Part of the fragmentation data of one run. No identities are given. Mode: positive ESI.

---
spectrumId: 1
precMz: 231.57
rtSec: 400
mz_values: [161.96, 170.83, 177.99, 184.37, 188.33, 189.09, 202.96, 204.74, 213.83, 214.75, 216.39, 220.38]
intensity_values: [7, 27, 9, 9, 24, 5, 13, 16, 100, 10, 5, 5]

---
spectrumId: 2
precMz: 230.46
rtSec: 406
mz_values: [132.04, 133.04, 174.38, 195.08, 203.90, 211.94, 212.82, 220.31, 230.68]
intensity_values: [46, 19, 11, 24, 23, 23, 100, 10, 45]

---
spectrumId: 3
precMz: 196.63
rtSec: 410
mz_values: [91.44, 109.03, 162.64, 163.65, 164.79, 177.97, 178.77, 180.47, 181.50, 182.53]
intensity_values: [2, 3, 4, 100, 8, 3, 11, 5, 92, 6]

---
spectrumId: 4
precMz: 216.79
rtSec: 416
mz_values: [109.34, 110.65, 129.16, 146.75, 166.04, 181.02, 184.06, 198.71, 199.63]
intensity_values: [7, 7, 11, 8, 5, 13, 3, 100, 16]

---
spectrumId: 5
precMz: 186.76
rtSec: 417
mz_values: [105.06, 123.00, 139.76, 149.77, 150.82, 153.59, 154.57, 166.63, 167.93, 168.67, 169.98, 171.49, 186.72]
intensity_values: [8, 5, 4, 11, 12, 8, 42, 10, 46, 100, 5, 29, 9]

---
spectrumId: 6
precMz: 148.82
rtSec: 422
mz_values: [83.90, 85.05, 93.07, 104.99, 105.86, 109.85, 116.58, 120.72, 129.66, 130.66, 133.85, 134.59]
intensity_values: [7, 26, 6, 10, 4, 12, 100, 30, 12, 20, 16, 57]

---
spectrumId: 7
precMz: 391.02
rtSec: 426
mz_values: [112.74, 121.10, 148.98, 162.98, 166.67, 259.52, 260.44, 278.66, 298.80, 345.63, 355.53, 359.34, 377.64]
intensity_values: [4, 4, 100, 4, 37, 10, 21, 31, 3, 3, 9, 3, 3]

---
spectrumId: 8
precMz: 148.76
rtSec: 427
mz_values: [61.46, 102.53, 104.84, 114.78, 116.55, 130.17, 131.27, 133.49, 134.53, 145.22]
intensity_values: [9, 15, 10, 10, 100, 6, 14, 10, 90, 4]

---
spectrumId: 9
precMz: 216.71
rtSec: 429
mz_values: [121.53, 140.24, 155.41, 160.91, 170.90, 172.81, 174.54, 180.67, 184.95, 187.08, 187.98, 198.78]
intensity_values: [4, 7, 4, 13, 11, 9, 4, 26, 8, 9, 11, 100]

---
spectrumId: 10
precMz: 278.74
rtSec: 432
mz_values: [101.81, 148.95, 178.52, 202.19, 204.02, 204.78, 216.85, 223.64, 224.95, 250.54, 260.83, 262.22, 263.73, 278.81]
intensity_values: [11, 100, 4, 5, 89, 62, 7, 5, 12, 19, 11, 8, 9, 21]

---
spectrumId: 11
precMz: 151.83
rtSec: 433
mz_values: [42.67, 44.46, 88.72, 106.96, 107.62, 108.71, 116.77, 122.80, 133.08, 134.76, 151.96]
intensity_values: [4, 7, 54, 4, 4, 8, 6, 10, 11, 100, 10]

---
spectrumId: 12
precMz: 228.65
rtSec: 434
mz_values: [104.78, 113.62, 116.01, 117.88, 170.84, 172.25, 172.98, 180.88, 191.91, 192.73, 196.63, 200.52, 209.81, 210.81, 216.57, 222.84]
intensity_values: [8, 21, 4, 10, 8, 10, 4, 9, 10, 3, 9, 35, 4, 100, 9, 3]

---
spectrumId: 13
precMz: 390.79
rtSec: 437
mz_values: [112.25, 112.89, 148.99, 149.85, 166.76, 258.06, 259.92, 260.72, 265.82, 277.60, 278.76, 345.81, 355.94, 363.14, 372.23, 374.49, 375.40, 376.22]
intensity_values: [9, 8, 100, 4, 63, 4, 7, 6, 3, 4, 84, 4, 4, 4, 3, 7, 18, 3]

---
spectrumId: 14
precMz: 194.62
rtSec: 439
mz_values: [79.69, 84.89, 116.77, 121.05, 137.07, 137.81, 138.81, 150.73, 158.90, 161.72, 162.42, 176.78, 179.56]
intensity_values: [28, 28, 12, 5, 22, 10, 15, 10, 50, 21, 18, 60, 100]

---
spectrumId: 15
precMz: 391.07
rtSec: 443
mz_values: [149.00, 162.91, 166.09, 166.74, 226.91, 259.84, 260.68, 265.84, 277.46, 278.74, 319.69, 343.19, 344.43, 373.96, 390.98]
intensity_values: [100, 7, 27, 54, 3, 10, 13, 5, 3, 74, 3, 3, 4, 8, 3]

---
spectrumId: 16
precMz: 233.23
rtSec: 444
mz_values: [122.08, 128.32, 170.79, 186.44, 190.08, 204.61, 214.83, 215.87]
intensity_values: [36, 18, 88, 19, 57, 100, 13, 87]

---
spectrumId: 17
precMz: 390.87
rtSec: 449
mz_values: [112.84, 148.34, 149.02, 166.63, 180.76, 258.14, 259.17, 260.64, 278.73, 318.41, 344.09, 363.95, 377.21]
intensity_values: [3, 5, 100, 52, 3, 2, 3, 12, 35, 5, 3, 6, 3]

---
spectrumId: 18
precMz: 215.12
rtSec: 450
mz_values: [95.08, 126.72, 139.79, 141.99, 157.78, 158.81, 168.48, 179.49, 186.72, 200.28, 204.45]
intensity_values: [6, 57, 2, 5, 100, 10, 4, 5, 6, 15, 5]

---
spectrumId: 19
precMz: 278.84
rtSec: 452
mz_values: [148.97, 149.91, 157.93, 165.87, 166.77, 189.04, 197.93, 202.75, 204.55, 223.07, 232.81, 246.70, 252.51, 260.86, 263.72, 264.41]
intensity_values: [100, 8, 2, 15, 3, 6, 3, 4, 100, 6, 2, 11, 8, 5, 10, 2]

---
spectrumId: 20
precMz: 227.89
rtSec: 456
mz_values: [113.96, 122.83, 129.75, 135.13, 139.09, 162.79, 176.95, 208.66, 209.87, 210.68]
intensity_values: [9, 7, 4, 5, 13, 2, 10, 41, 9, 100]

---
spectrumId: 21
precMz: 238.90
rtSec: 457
mz_values: [59.02, 116.68, 118.69, 162.81, 202.88, 207.30, 209.70, 210.72, 212.82, 218.48, 220.43, 224.37, 238.55]
intensity_values: [2, 3, 11, 100, 4, 6, 3, 16, 3, 10, 20, 10, 10]

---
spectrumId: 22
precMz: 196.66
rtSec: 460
mz_values: [81.05, 130.89, 132.71, 139.73, 160.75, 163.08, 163.69, 172.64, 178.64, 181.40, 182.76, 194.23, 196.54]
intensity_values: [6, 5, 4, 5, 4, 14, 100, 3, 15, 58, 4, 3, 4]

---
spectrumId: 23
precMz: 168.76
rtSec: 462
mz_values: [70.75, 105.92, 122.83, 131.68, 132.95, 136.78, 147.58, 150.81, 153.81, 154.59, 168.68]
intensity_values: [4, 7, 3, 5, 7, 11, 3, 100, 11, 37, 3]

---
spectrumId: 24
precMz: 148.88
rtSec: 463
mz_values: [72.85, 104.74, 116.66, 120.87, 124.96, 130.39, 131.11, 134.48, 148.49]
intensity_values: [3, 5, 100, 5, 5, 18, 3, 59, 17]

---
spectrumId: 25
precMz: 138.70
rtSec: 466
mz_values: [94.92, 108.87, 120.82, 124.12, 124.80, 138.79]
intensity_values: [4, 11, 100, 2, 12, 4]

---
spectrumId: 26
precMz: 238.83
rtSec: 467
mz_values: [107.26, 123.18, 161.89, 162.88, 165.92, 192.10, 192.87, 193.76, 206.76, 210.56, 219.70, 220.84, 224.78, 227.94]
intensity_values: [6, 4, 3, 100, 4, 24, 3, 7, 3, 9, 3, 8, 42, 2]

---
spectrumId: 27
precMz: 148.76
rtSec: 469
mz_values: [84.75, 106.89, 116.69, 129.81, 130.81, 131.57, 133.92, 134.66, 135.55]
intensity_values: [6, 6, 100, 26, 26, 10, 31, 54, 10]

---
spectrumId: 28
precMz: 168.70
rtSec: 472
mz_values: [94.07, 94.76, 105.90, 108.79, 113.06, 122.98, 132.68, 136.68, 140.70, 146.38, 150.74, 153.65, 154.56, 168.67]
intensity_values: [4, 4, 11, 12, 2, 6, 15, 17, 3, 14, 100, 7, 40, 3]

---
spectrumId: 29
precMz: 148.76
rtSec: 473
mz_values: [92.81, 114.46, 115.97, 116.61, 120.23, 130.31, 132.13, 134.45, 138.49, 148.59]
intensity_values: [24, 5, 18, 100, 8, 86, 7, 91, 6, 20]

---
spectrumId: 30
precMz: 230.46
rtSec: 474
mz_values: [99.01, 114.57, 183.89, 194.87, 197.70, 201.68, 212.94, 216.71]
intensity_values: [23, 27, 6, 12, 22, 6, 100, 28]

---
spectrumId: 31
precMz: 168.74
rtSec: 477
mz_values: [80.91, 94.70, 104.95, 108.92, 122.65, 126.92, 131.55, 133.34, 136.63, 142.70, 143.38, 146.84, 149.94, 150.76, 151.94, 154.57, 169.00]
intensity_values: [4, 6, 3, 16, 3, 9, 3, 11, 32, 18, 4, 9, 11, 100, 9, 42, 14]

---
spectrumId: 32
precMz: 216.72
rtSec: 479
mz_values: [110.05, 110.86, 112.90, 129.21, 154.64, 157.81, 159.63, 160.61, 169.05, 183.31, 196.78, 197.79, 198.70, 199.78, 206.62]
intensity_values: [5, 16, 5, 14, 4, 3, 34, 4, 5, 6, 11, 9, 100, 15, 11]

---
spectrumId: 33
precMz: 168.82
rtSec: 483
mz_values: [49.84, 84.71, 93.30, 106.06, 106.91, 107.64, 122.89, 123.99, 125.01, 131.81, 132.62, 136.70, 149.30, 149.99, 150.74, 153.55, 154.49, 168.64]
intensity_values: [3, 5, 2, 3, 5, 3, 15, 3, 5, 3, 10, 32, 6, 9, 100, 8, 13, 4]

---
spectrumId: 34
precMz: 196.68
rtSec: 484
mz_values: [105.08, 160.73, 162.88, 163.69, 164.81, 177.90, 178.86, 180.69, 181.45, 182.54, 197.05]
intensity_values: [3, 5, 11, 100, 5, 7, 17, 3, 84, 4, 4]

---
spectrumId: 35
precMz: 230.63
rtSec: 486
mz_values: [117.73, 154.91, 160.94, 170.54, 171.90, 185.64, 187.89, 192.99, 197.45, 211.82, 212.78, 216.82]
intensity_values: [42, 26, 26, 3, 7, 16, 24, 7, 24, 10, 21, 100]

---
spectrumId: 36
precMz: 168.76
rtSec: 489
mz_values: [56.68, 94.70, 106.72, 108.71, 113.07, 119.01, 122.74, 125.88, 132.78, 136.62, 139.62, 149.55, 150.80, 151.58, 152.79, 154.00, 154.66, 168.76]
intensity_values: [3, 6, 10, 3, 3, 3, 12, 3, 11, 17, 3, 3, 100, 5, 4, 4, 46, 20]

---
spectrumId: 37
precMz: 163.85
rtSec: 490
mz_values: [88.79, 100.79, 104.85, 106.52, 107.52, 119.57, 121.63, 127.75, 131.74, 132.69, 133.72, 145.12, 146.83, 148.56, 149.60]
intensity_values: [41, 8, 68, 80, 18, 23, 10, 10, 93, 5, 55, 17, 10, 16, 100]

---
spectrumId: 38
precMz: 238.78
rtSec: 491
mz_values: [134.95, 155.96, 161.58, 162.85, 202.84, 205.65, 206.51, 207.88, 218.88, 220.66, 221.37, 224.59, 238.72]
intensity_values: [3, 2, 7, 100, 16, 3, 18, 5, 4, 27, 13, 21, 18]

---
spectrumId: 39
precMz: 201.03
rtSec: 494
mz_values: [98.80, 128.88, 141.49, 142.76, 144.81, 147.48, 154.81, 159.09, 164.93, 168.54, 172.45, 182.93, 183.84, 186.60, 200.93]
intensity_values: [8, 9, 13, 17, 3, 8, 4, 5, 16, 100, 36, 11, 5, 7, 37]

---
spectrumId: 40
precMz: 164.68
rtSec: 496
mz_values: [82.66, 89.96, 91.69, 92.91, 106.01, 107.77, 117.52, 119.02, 119.83, 120.64, 121.74, 131.86, 132.87, 133.74, 135.96, 149.58, 150.50, 151.49]
intensity_values: [9, 18, 32, 6, 6, 7, 27, 13, 3, 6, 5, 21, 51, 47, 8, 100, 19, 4]

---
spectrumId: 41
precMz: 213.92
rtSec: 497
mz_values: [93.10, 94.66, 110.27, 128.62, 141.95, 148.50, 152.72, 157.65, 166.99, 176.99, 178.83, 180.96, 194.77, 196.76, 197.39, 211.82, 213.93]
intensity_values: [9, 11, 8, 30, 15, 5, 20, 99, 12, 14, 9, 9, 100, 33, 3, 6, 16]

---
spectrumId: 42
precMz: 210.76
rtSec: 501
mz_values: [84.71, 105.07, 106.59, 108.85, 122.78, 140.85, 148.96, 151.91, 164.96, 173.03, 173.95, 174.78, 175.89, 177.69, 192.89, 194.86, 201.28, 210.86]
intensity_values: [9, 8, 7, 6, 17, 7, 100, 10, 18, 6, 10, 15, 18, 7, 41, 6, 5, 11]

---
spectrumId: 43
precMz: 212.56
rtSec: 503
mz_values: [80.87, 122.91, 139.14, 148.83, 149.87, 158.90, 163.04, 176.51, 180.98, 190.37, 193.13, 194.82, 195.84, 198.65]
intensity_values: [13, 12, 8, 6, 10, 14, 8, 31, 23, 19, 12, 100, 5, 3]

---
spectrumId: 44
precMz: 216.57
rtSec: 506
mz_values: [112.96, 116.52, 117.63, 127.82, 134.80, 140.99, 159.82, 172.93, 179.75, 183.79, 188.69, 198.00, 198.89, 201.03, 206.63, 216.56]
intensity_values: [21, 18, 12, 9, 10, 3, 18, 2, 14, 18, 18, 18, 100, 2, 5, 6]

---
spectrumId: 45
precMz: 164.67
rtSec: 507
mz_values: [76.59, 101.03, 102.78, 104.83, 106.00, 107.84, 110.52, 117.69, 119.65, 122.43, 131.72, 132.84, 133.61, 146.80, 147.89, 149.56, 150.53]
intensity_values: [9, 12, 25, 15, 21, 7, 13, 16, 39, 5, 100, 85, 95, 20, 28, 92, 74]

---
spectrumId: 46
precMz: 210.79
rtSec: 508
mz_values: [69.37, 83.83, 105.42, 106.72, 123.05, 130.57, 136.55, 147.05, 148.85, 165.16, 174.96, 177.70, 192.72, 193.95, 195.49, 196.11, 210.44]
intensity_values: [14, 7, 4, 3, 12, 4, 3, 10, 100, 6, 9, 4, 31, 4, 3, 4, 9]

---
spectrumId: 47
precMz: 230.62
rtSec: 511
mz_values: [127.68, 146.05, 154.94, 157.76, 170.90, 171.83, 184.62, 191.65, 192.67, 194.79, 205.61, 211.94, 212.77, 213.81, 216.76]
intensity_values: [20, 7, 5, 8, 12, 34, 13, 13, 8, 19, 10, 12, 100, 13, 14]

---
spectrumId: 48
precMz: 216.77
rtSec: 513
mz_values: [110.45, 128.52, 133.05, 139.96, 147.09, 159.01, 172.83, 174.37, 180.21, 184.50, 186.76, 187.90, 198.65, 199.72, 205.99, 217.09]
intensity_values: [19, 12, 8, 3, 12, 17, 14, 3, 22, 5, 2, 4, 100, 26, 7, 3]

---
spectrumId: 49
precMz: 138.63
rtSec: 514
mz_values: [82.68, 109.60, 114.59, 120.52, 124.49]
intensity_values: [10, 5, 18, 100, 16]

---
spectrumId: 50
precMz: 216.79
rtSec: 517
mz_values: [110.42, 126.82, 127.67, 144.32, 146.85, 154.93, 158.67, 169.97, 171.00, 180.77, 184.22, 187.86, 198.52, 215.28]
intensity_values: [11, 6, 4, 7, 4, 7, 8, 4, 4, 6, 13, 33, 100, 4]

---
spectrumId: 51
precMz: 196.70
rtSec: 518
mz_values: [140.82, 150.78, 153.16, 160.24, 160.89, 163.73, 164.67, 167.71, 177.90, 178.82, 180.80, 181.47, 186.40]
intensity_values: [3, 3, 5, 2, 3, 100, 5, 4, 2, 17, 12, 44, 7]

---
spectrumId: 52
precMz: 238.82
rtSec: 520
mz_values: [116.48, 161.58, 162.84, 165.61, 193.82, 194.67, 202.82, 204.65, 220.88, 223.70, 238.61]
intensity_values: [12, 6, 100, 6, 4, 10, 5, 9, 27, 38, 10]

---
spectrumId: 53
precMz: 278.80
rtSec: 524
mz_values: [148.84, 158.94, 166.78, 180.82, 188.98, 190.69, 204.61, 222.68, 227.52, 234.87, 237.55, 246.84, 250.99, 261.43, 263.56, 264.53, 278.94]
intensity_values: [35, 13, 12, 12, 17, 4, 100, 10, 29, 2, 6, 12, 15, 6, 8, 11, 3]

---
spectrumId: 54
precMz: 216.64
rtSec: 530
mz_values: [93.10, 110.70, 126.63, 143.91, 144.83, 155.15, 157.03, 158.67, 159.67, 172.56, 180.82, 188.48, 189.87, 190.56, 198.15, 198.93, 203.51]
intensity_values: [8, 20, 16, 3, 5, 19, 9, 3, 7, 9, 23, 24, 9, 43, 36, 100, 12]

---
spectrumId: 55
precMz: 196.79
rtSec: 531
mz_values: [95.10, 119.10, 160.75, 163.71, 164.80, 167.38, 168.37, 177.68, 178.80, 181.55, 182.37, 194.29]
intensity_values: [5, 2, 5, 100, 13, 8, 3, 5, 49, 81, 31, 5]

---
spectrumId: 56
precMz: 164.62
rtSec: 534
mz_values: [102.98, 104.24, 106.02, 107.92, 109.26, 117.62, 119.14, 120.13, 120.83, 123.09, 128.88, 131.87, 132.95, 133.74, 147.74, 149.60, 150.57, 162.64]
intensity_values: [9, 5, 10, 6, 8, 14, 13, 10, 11, 6, 7, 46, 67, 34, 5, 100, 38, 21]

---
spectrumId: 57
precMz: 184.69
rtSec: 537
mz_values: [108.85, 128.79, 138.92, 148.73, 152.81, 154.50, 156.51, 165.76, 166.85, 167.75, 169.58, 177.10]
intensity_values: [18, 7, 7, 23, 18, 8, 11, 7, 100, 14, 27, 7]

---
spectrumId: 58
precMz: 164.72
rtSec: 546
mz_values: [89.64, 102.87, 105.36, 106.29, 117.72, 119.71, 120.37, 122.63, 131.73, 132.72, 133.58, 145.49, 146.76, 148.29, 149.60, 150.62, 154.88]
intensity_values: [6, 10, 5, 8, 9, 3, 4, 5, 21, 24, 34, 8, 4, 3, 100, 57, 5]

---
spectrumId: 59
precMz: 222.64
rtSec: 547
mz_values: [71.86, 144.99, 176.66, 177.79, 190.82, 194.58, 195.52, 204.79, 222.97]
intensity_values: [7, 4, 100, 13, 8, 11, 5, 17, 9]

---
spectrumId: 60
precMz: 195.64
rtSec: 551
mz_values: [83.91, 88.46, 106.90, 119.41, 128.42, 136.78, 150.82, 152.83, 162.80, 163.70, 166.96, 177.02, 177.89, 178.75, 181.18, 181.94, 184.58]
intensity_values: [7, 10, 17, 13, 14, 5, 5, 6, 42, 100, 4, 22, 25, 12, 60, 9, 19]

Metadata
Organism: Pseudomonas aeruginosa
Acquired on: LCQ Advantage
Strain: PA14
Treatment: untreated
Data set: Biofilm inhibitor taurolithocholic acid alters colony morphology, specialized metabolism, and virulence of Pseudomonas aeruginosa
